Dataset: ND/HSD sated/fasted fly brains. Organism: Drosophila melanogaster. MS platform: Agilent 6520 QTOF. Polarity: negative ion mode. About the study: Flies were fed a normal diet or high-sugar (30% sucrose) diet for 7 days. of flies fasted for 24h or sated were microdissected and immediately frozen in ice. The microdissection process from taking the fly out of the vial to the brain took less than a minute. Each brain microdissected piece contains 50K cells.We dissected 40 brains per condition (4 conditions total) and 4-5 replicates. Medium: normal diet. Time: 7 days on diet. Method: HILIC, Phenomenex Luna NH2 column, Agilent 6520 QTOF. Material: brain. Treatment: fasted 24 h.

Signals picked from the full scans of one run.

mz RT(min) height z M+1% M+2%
212.075 3.01 8.4e2 - - -
254.905 3.01 7.1e2 - - -
235.181 3.03 1.6e3 - - -
174.955 3.03 1.6e3 - - -
192.069 3.03 1.2e3 - - -
881.025 3.03 6.8e2 - - -
278.248 3.04 1.9e3 - - -
171.138 3.04 1.9e3 - - -
697.302 3.04 7.8e2 - - -
637.412 3.06 8.7e2 - - -
725.501 3.08 6.6e2 - - -
210.913 3.09 1.8e3 - - -
155.946 3.09 1.1e3 - - -
98.952 3.09 7.1e2 - - -
605.996 3.09 6.6e2 - - -
232.922 3.11 1.8e3 - - -
709.524 3.11 1.5e3 - - -
609.380 3.11 9.4e2 - - -
285.101 3.13 1.8e3 - - -
241.218 3.13 7.3e2 - - -
681.495 3.16 1.8e3 - - -
691.557 3.16 8.2e2 - - -
326.109 3.18 2.0e3 - - -
285.097 3.19 1.6e3 - - -
177.040 3.19 7.6e2 - - -
653.464 3.21 8.9e2 - - -
227.200 3.21 8.7e2 - - -
527.305 3.23 7.8e2 - - -
705.552 3.23 6.6e2 - - -
150.934 3.26 8.6e2 - - -
603.448 3.28 1.4e3 - - -
176.982 3.28 1.4e3 - - -
266.089 3.28 8.1e2 - - -
966.790 3.28 7.6e2 1 59 -
596.333 3.29 1.7e3 - - -
703.541 3.29 1.5e3 1 46 -
677.520 3.29 1.3e3 1 47 -
304.062 3.29 1.1e3 - - -
270.880 3.31 1.4e3 - - -
247.049 3.31 1.3e3 - - -
675.508 3.31 7.3e2 - - -
964.771 3.31 6.7e2 1 74 -
494.361 3.33 1.9e3 - - -
603.454 3.33 1.4e3 1 50 29
649.495 3.33 8.2e2 - - -
1030.015 3.36 1.9e3 - - -
1010.027 3.36 9.4e2 - - -
649.488 3.36 9.3e2 1 47 -
605.994 3.38 6.9e2 - - -
737.494 3.39 8.8e2 - - -
580.329 3.41 7.6e2 - - -
746.565 3.41 6.6e2 - - -
506.322 3.43 9.2e2 - - -
615.537 3.43 8.1e2 - - -
152.034 3.43 6.7e2 - - -
798.527 3.44 1.4e3 1 40 -
786.563 3.44 1.4e3 1 62 -
502.291 3.44 1.3e3 - - -
292.889 3.44 9.6e2 - - -
194.080 3.44 8.8e2 - - -
489.282 3.44 8.6e2 - - -
818.576 3.44 7.6e2 - - -
138.939 3.44 6.6e2 - - -
800.545 3.46 1.4e3 1 65 -
121.030 3.46 1.4e3 - - -
784.549 3.46 1.1e3 1 60 -
600.516 3.46 8.9e2 - - -
800.538 3.48 1.9e3 1 48 -
796.514 3.48 6.9e2 - - -
283.263 3.49 2.4e3 - - -
247.043 3.49 1.9e3 - - -
279.038 3.49 1.3e3 - - -
208.068 3.49 1.1e3 - - -
774.529 3.49 9.8e2 1 54 -
804.399 3.51 2.2e3 1 48 -
516.247 3.51 1.5e3 1 31 -
552.225 3.51 1.3e3 1 27 -
538.258 3.51 9.1e2 - - -
256.236 3.51 7.9e2 - - -
254.906 3.51 7.6e2 - - -
295.997 3.51 7.3e2 - - -
594.226 3.51 6.8e2 - - -
804.403 3.53 2.3e3 1 47 -
536.247 3.53 1.6e3 1 36 -
141.016 3.53 1.4e3 - - -
957.591 3.53 1.1e3 1 54 -
578.253 3.53 1.0e3 - - -
518.264 3.53 8.4e2 - - -
261.059 3.54 1.8e3 - - -
1031.982 3.54 1.4e3 - - -
794.002 3.54 1.3e3 - - -
958.973 3.54 1.3e3 - - -
576.254 3.54 1.0e3 - - -
939.999 3.54 7.6e2 - - -
1010.027 3.54 7.5e2 - - -
955.576 3.56 1.7e3 1 56 -
501.277 3.56 1.0e3 - - -
464.280 3.58 1.4e3 - - -
746.553 3.58 7.5e2 - - -
151.058 3.58 6.6e2 - - -
953.564 3.59 1.8e3 1 52 -
392.111 3.59 1.6e3 - - -
550.214 3.59 1.0e3 - - -
568.203 3.59 7.2e2 - - -
177.039 3.59 6.9e2 - - -
534.236 3.61 1.7e3 - - -
576.241 3.61 1.4e3 1 28 -
756.585 3.61 1.3e3 - - -
552.229 3.61 1.2e3 - - -
951.546 3.61 9.4e2 1 54 -
788.973 3.61 8.9e2 - - -
438.295 3.61 8.0e2 - - -
356.135 3.63 2.5e3 - - -
514.235 3.63 1.6e3 1 28 -
196.038 3.63 1.5e3 - - -
558.274 3.63 1.0e3 1 41 -
929.559 3.63 9.8e2 1 52 -
592.209 3.63 9.7e2 - - -
235.182 3.63 8.3e2 - - -
669.287 3.63 8.0e2 - - -
816.570 3.63 6.9e2 - - -
285.099 3.64 1.8e3 - - -
349.242 3.64 8.7e2 - - -
574.238 3.64 7.6e2 - - -
927.541 3.64 7.5e2 1 47 -
794.008 3.64 6.8e2 - - -
605.995 3.64 6.6e2 - - -
702.542 3.66 1.7e3 - - -
277.216 3.66 1.6e3 - - -
472.241 3.66 1.2e3 - - -
820.389 3.66 1.2e3 - - -
112.986 3.66 8.3e2 - - -
731.574 3.68 2.3e3 - - -
473.276 3.68 1.1e3 - - -
820.401 3.68 1.1e3 - - -
496.245 3.68 1.1e3 - - -
233.046 3.69 6.9e2 - - -
253.217 3.71 1.6e3 - - -
335.227 3.71 1.5e3 - - -
472.246 3.71 1.1e3 - - -
807.986 3.71 7.0e2 - - -
713.497 3.74 1.4e3 - - -
351.220 3.76 1.8e3 - - -
424.241 3.78 2.4e3 - - -
395.250 3.78 1.4e3 1 32 -
661.244 3.78 9.7e2 - - -
439.272 3.78 9.6e2 - - -
452.456 3.78 8.2e2 - - -
209.068 3.78 7.1e2 - - -
242.077 3.79 1.5e3 - - -
569.265 3.79 1.0e3 - - -
150.933 3.79 7.7e2 - - -
451.450 3.83 1.8e3 - - -
737.223 3.83 1.3e3 1 52 -
842.427 3.83 1.2e3 1 63 -
703.547 3.83 7.8e2 - - -
613.346 3.83 7.4e2 - - -
620.340 3.84 8.8e2 - - -
469.284 3.86 9.1e2 - - -
425.256 3.88 1.8e3 1 20 -
759.521 3.88 7.8e2 - - -
134.973 3.88 7.6e2 - - -
381.233 3.89 2.4e3 - - -
308.194 3.89 9.0e2 - - -
323.191 3.93 1.5e3 - - -
793.501 3.93 9.8e2 1 60 -
279.230 3.93 9.4e2 - - -
759.510 3.93 8.0e2 - - -
475.352 3.94 1.1e3 - - -
281.254 3.94 9.0e2 - - -
455.271 3.94 6.7e2 - - -
368.975 3.96 1.2e3 - - -
338.207 3.96 8.2e2 - - -
247.048 3.98 1.3e3 - - -
467.147 3.98 9.0e2 - - -
736.489 3.98 8.9e2 - - -
210.919 3.99 1.5e3 - - -
421.403 3.99 1.4e3 1 34 -
409.405 3.99 1.2e3 1 32 -
721.497 4.01 1.8e3 1 41 -
336.897 4.01 1.5e3 - - -
367.221 4.01 1.4e3 - - -
310.176 4.01 9.4e2 - - -
441.252 4.03 1.3e3 - - -
765.472 4.03 8.0e2 - - -
397.226 4.04 2.4e3 1 24 -
256.236 4.04 6.8e2 - - -
718.514 4.06 1.2e3 - - -
192.905 4.06 8.7e2 - - -
411.241 4.06 8.0e2 - - -
727.992 4.06 7.7e2 - - -
660.520 4.08 9.1e2 - - -
349.204 4.09 7.0e2 - - -
756.583 4.09 6.9e2 - - -
254.905 4.09 6.8e2 - - -
717.514 4.11 2.1e3 - - -
513.164 4.11 1.8e3 - - -
232.924 4.13 2.5e3 - - -
242.076 4.13 1.1e3 - - -
292.891 4.13 8.9e2 - - -
391.216 4.13 8.0e2 - - -
285.100 4.14 1.7e3 - - -
138.941 4.14 7.5e2 - - -
209.067 4.14 7.4e2 - - -
480.305 4.14 7.1e2 - - -
437.401 4.14 7.0e2 - - -
381.373 4.16 2.3e3 1 28 -
174.954 4.16 1.8e3 - - -
383.353 4.16 9.5e2 - - -
261.060 4.16 8.4e2 - - -
285.047 4.16 7.8e2 - - -
439.112 4.19 1.9e3 1 29 -
215.033 4.19 1.6e3 - - -
541.325 4.19 7.6e2 - - -
354.855 4.19 7.5e2 - - -
403.334 4.21 1.6e3 - - -
463.344 4.21 1.3e3 - - -
294.136 4.21 8.4e2 - - -
500.151 4.23 2.3e3 - - -
152.932 4.23 7.9e2 - - -
121.029 4.24 1.3e3 - - -
423.411 4.24 8.9e2 - - -
335.903 4.24 7.6e2 - - -
501.147 4.26 1.4e3 1 33 -
487.284 4.26 1.4e3 - - -
391.214 4.26 7.8e2 - - -
365.341 4.28 1.6e3 - - -
577.125 4.28 1.2e3 - - -
477.160 4.28 6.9e2 - - -
328.185 4.29 9.5e2 - - -
280.261 4.31 9.3e2 - - -
233.923 4.31 6.6e2 - - -
129.091 4.33 1.0e3 - - -
487.132 4.34 1.5e3 - - -
756.586 4.34 8.4e2 - - -
719.487 4.34 8.1e2 - - -
354.347 4.34 7.1e2 - - -
233.043 4.36 9.9e2 - - -
563.110 4.38 1.3e3 1 39 32
212.074 4.38 7.8e2 - - -
631.483 4.38 6.9e2 - - -
435.313 4.39 1.2e3 - - -
115.078 4.39 9.6e2 - - -
177.040 4.39 9.0e2 - - -
299.155 4.39 8.9e2 - - -
314.170 4.41 8.3e2 - - -
747.524 4.43 9.2e2 - - -
276.173 4.43 7.6e2 - - -
816.562 4.43 6.9e2 - - -
209.070 4.44 8.2e2 - - -
233.920 4.44 8.0e2 - - -
390.268 4.44 7.0e2 - - -
210.922 4.48 1.9e3 - - -
247.043 4.48 1.5e3 - - -
241.072 4.48 9.4e2 - - -
134.972 4.48 7.8e2 - - -
215.034 4.49 1.3e3 - - -
276.170 4.51 1.2e3 - - -
233.923 4.51 8.2e2 - - -
258.920 4.53 1.6e3 - - -
227.200 4.53 8.7e2 - - -
192.902 4.54 1.1e3 - - -
660.515 4.56 8.1e2 - - -
237.116 4.56 7.5e2 - - -
449.133 4.58 1.4e3 1 36 -
233.045 4.58 9.9e2 - - -
337.310 4.59 7.2e2 - - -
386.238 4.61 9.1e2 - - -
549.093 4.61 7.9e2 - - -
114.926 4.61 6.6e2 - - -
223.100 4.63 1.7e3 - - -
292.889 4.64 1.1e3 - - -
177.036 4.64 8.0e2 - - -
336.897 4.66 1.9e3 - - -
138.941 4.66 9.6e2 - - -
285.099 4.68 1.9e3 - - -
299.149 4.68 1.0e3 - - -
249.024 4.71 1.4e3 - - -
309.158 4.71 8.1e2 - - -
194.939 4.73 1.8e3 - - -
286.911 4.73 1.4e3 - - -
270.880 4.73 1.2e3 - - -
254.903 4.73 8.5e2 - - -
208.934 4.74 2.3e3 - - -
377.083 4.76 9.4e2 - - -
217.027 4.76 7.1e2 - - -
297.278 4.78 2.5e3 1 30 -
210.919 4.78 1.9e3 - - -
247.045 4.78 1.7e3 - - -
309.156 4.78 1.1e3 - - -
323.165 4.78 7.7e2 - - -
435.083 4.78 7.0e2 - - -
288.909 4.79 8.3e2 - - -
157.036 4.83 2.2e3 - - -
261.054 4.84 9.9e2 - - -
745.546 4.84 8.5e2 - - -
382.245 4.84 6.6e2 - - -
210.923 4.86 1.7e3 - - -
457.229 4.86 1.5e3 1 34 -
401.234 4.86 1.3e3 - - -
292.892 4.86 8.9e2 - - -
367.246 4.88 1.6e3 - - -
417.206 4.89 8.4e2 - - -
495.334 4.91 8.6e2 - - -
295.264 4.91 8.0e2 - - -
383.222 4.91 7.7e2 - - -
286.272 4.93 1.3e3 - - -
323.257 4.93 1.2e3 - - -
292.886 4.93 1.1e3 - - -
295.140 4.93 8.3e2 - - -
376.216 4.96 1.6e3 - - -
958.974 4.96 7.9e2 - - -
378.237 4.98 1.5e3 - - -
270.879 4.98 1.4e3 - - -
509.349 4.98 7.7e2 - - -
254.959 4.98 7.4e2 - - -
210.918 4.99 1.5e3 - - -
249.029 4.99 1.2e3 - - -
363.247 4.99 9.5e2 - - -
848.563 5.03 7.1e2 - - -
150.941 5.03 6.8e2 - - -
195.068 5.04 1.3e3 - - -
339.210 5.04 9.3e2 - - -
367.360 5.04 6.8e2 - - -
321.212 5.06 1.6e3 - - -
376.220 5.06 1.6e3 - - -
447.132 5.06 7.0e2 - - -
285.100 5.08 1.7e3 - - -
275.169 5.08 7.3e2 - - -
883.527 5.09 1.4e3 1 55 -
917.484 5.11 8.2e2 - - -
399.216 5.11 7.3e2 - - -
899.493 5.11 7.2e2 1 40 -
896.468 5.11 6.7e2 - - -
232.925 5.13 1.6e3 - - -
365.248 5.13 9.3e2 - - -
849.558 5.13 9.0e2 - - -
899.501 5.13 7.2e2 1 40 -
261.058 5.13 6.7e2 - - -
280.385 5.14 1.1e3 - - -
1030.014 5.16 8.9e2 - - -
361.236 5.16 8.4e2 - - -
941.523 5.16 7.4e2 1 75 -
933.451 5.16 6.6e2 1 38 -
847.555 5.18 1.6e3 1 54 -
268.236 5.18 8.6e2 - - -
882.519 5.19 1.6e3 - - -
336.896 5.19 9.7e2 - - -
258.241 5.19 7.8e2 - - -
265.146 5.21 6.8e2 - - -
897.487 5.23 1.5e3 - - -
235.181 5.23 1.1e3 - - -
285.097 5.24 1.8e3 - - -
939.505 5.24 9.6e2 1 52 -
295.228 5.24 8.4e2 - - -
896.477 5.24 8.1e2 - - -
481.318 5.24 7.2e2 - - -
339.324 5.24 7.0e2 - - -
337.234 5.26 2.0e3 - - -
917.475 5.28 9.8e2 - - -
224.055 5.28 9.4e2 - - -
239.070 5.29 9.3e2 - - -
847.542 5.31 1.4e3 - - -
838.549 5.31 1.1e3 - - -
339.214 5.31 9.2e2 - - -
373.204 5.33 1.5e3 - - -
915.479 5.33 1.0e3 - - -
849.550 5.33 8.0e2 - - -
898.493 5.33 7.0e2 1 72 -
877.485 5.34 1.7e3 1 46 -
210.915 5.34 1.2e3 - - -
846.533 5.34 9.2e2 - - -
895.474 5.36 1.6e3 - - -
193.054 5.36 1.4e3 - - -
821.523 5.39 1.0e3 - - -
209.076 5.39 9.0e2 - - -
845.525 5.41 1.7e3 - - -
843.509 5.41 8.2e2 - - -
819.509 5.41 7.6e2 - - -
349.204 5.43 1.9e3 - - -
281.398 5.43 7.2e2 - - -
177.038 5.44 9.2e2 - - -
280.984 5.44 7.0e2 - - -
297.243 5.46 1.5e3 - - -
337.227 5.46 1.3e3 - - -
893.461 5.46 8.3e2 - - -
120.038 5.48 1.7e3 - - -
1030.013 5.48 1.2e3 - - -
714.511 5.48 9.9e2 - - -
265.149 5.48 8.6e2 - - -
741.520 5.48 8.3e2 - - -
807.986 5.48 8.0e2 - - -
794.013 5.48 7.5e2 - - -
251.200 5.51 9.3e2 - - -
285.044 5.51 8.4e2 - - -
239.075 5.51 7.8e2 - - -
1176.237 5.51 6.8e2 - - -
806.489 5.53 1.7e3 - - -
345.169 5.53 6.8e2 - - -
247.044 5.54 2.4e3 - - -
